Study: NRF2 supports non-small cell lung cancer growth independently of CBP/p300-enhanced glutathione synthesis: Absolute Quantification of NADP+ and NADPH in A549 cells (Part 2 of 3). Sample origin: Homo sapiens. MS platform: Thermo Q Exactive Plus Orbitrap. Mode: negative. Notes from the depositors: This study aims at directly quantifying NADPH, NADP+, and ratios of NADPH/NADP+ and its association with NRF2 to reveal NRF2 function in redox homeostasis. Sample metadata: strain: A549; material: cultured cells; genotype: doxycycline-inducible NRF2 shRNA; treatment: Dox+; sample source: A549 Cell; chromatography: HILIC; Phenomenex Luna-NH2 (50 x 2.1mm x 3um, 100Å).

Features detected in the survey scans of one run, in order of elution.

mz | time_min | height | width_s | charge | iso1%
533.992 | 0.61 | 1.3e6 | 8 | - | -
444.085 | 0.61 | 1.0e6 | 5 | - | -
362.081 | 0.61 | 9.4e5 | 4 | - | -
731.993 | 0.61 | 8.7e5 | 7 | - | -
294.069 | 0.61 | 8.5e5 | 5 | - | -
376.072 | 0.61 | 8.3e5 | 5 | 1 | 25
403.083 | 0.61 | 7.8e5 | 6 | - | -
108.007 | 0.61 | 6.2e5 | 7 | - | -
469.074 | 0.61 | 5.7e5 | 3 | - | -
223.000 | 0.61 | 4.2e5 | 2 | - | -
471.009 | 0.61 | 4.1e5 | 10 | - | -
669.480 | 0.61 | 4.0e5 | 7 | - | -
843.518 | 0.61 | 3.6e5 | 2 | - | -
447.136 | 0.61 | 3.2e5 | 2 | - | -
538.999 | 0.61 | 2.5e5 | 8 | - | -
465.018 | 0.61 | 2.4e5 | 4 | - | -
62.187 | 0.61 | 2.4e5 | 6 | - | -
696.003 | 0.61 | 2.3e5 | 2 | - | -
87.009 | 0.61 | 2.1e5 | 3 | - | -
575.997 | 0.61 | 1.8e6 | 9 | - | -
223.011 | 0.61 | 1.7e6 | 3 | - | -
510.026 | 0.61 | 1.4e6 | 10 | - | -
637.218 | 0.61 | 1.4e6 | 2 | - | -
354.016 | 0.61 | 1.3e6 | 10 | - | -
657.499 | 0.61 | 1.3e6 | 7 | - | -
688.078 | 0.61 | 1.2e6 | 3 | - | -
608.988 | 0.61 | 1.0e6 | 9 | - | -
472.038 | 0.61 | 9.5e5 | 8 | - | -
719.221 | 0.61 | 7.3e5 | 2 | - | -
741.006 | 0.61 | 6.5e5 | 3 | - | -
605.004 | 0.61 | 5.9e5 | 10 | - | -
801.223 | 0.61 | 4.7e5 | 2 | - | -
814.988 | 0.61 | 4.5e5 | 10 | - | -
129.006 | 0.61 | 4.4e5 | 17 | - | -
386.986 | 0.61 | 3.8e5 | 2 | - | -
860.995 | 0.61 | 3.4e5 | 2 | - | -
73.003 | 0.61 | 2.8e5 | 4 | - | -
881.051 | 0.61 | 2.8e5 | 2 | - | -
459.196 | 0.61 | 2.1e5 | 2 | - | -
725.987 | 0.61 | 1.9e5 | 3 | - | -
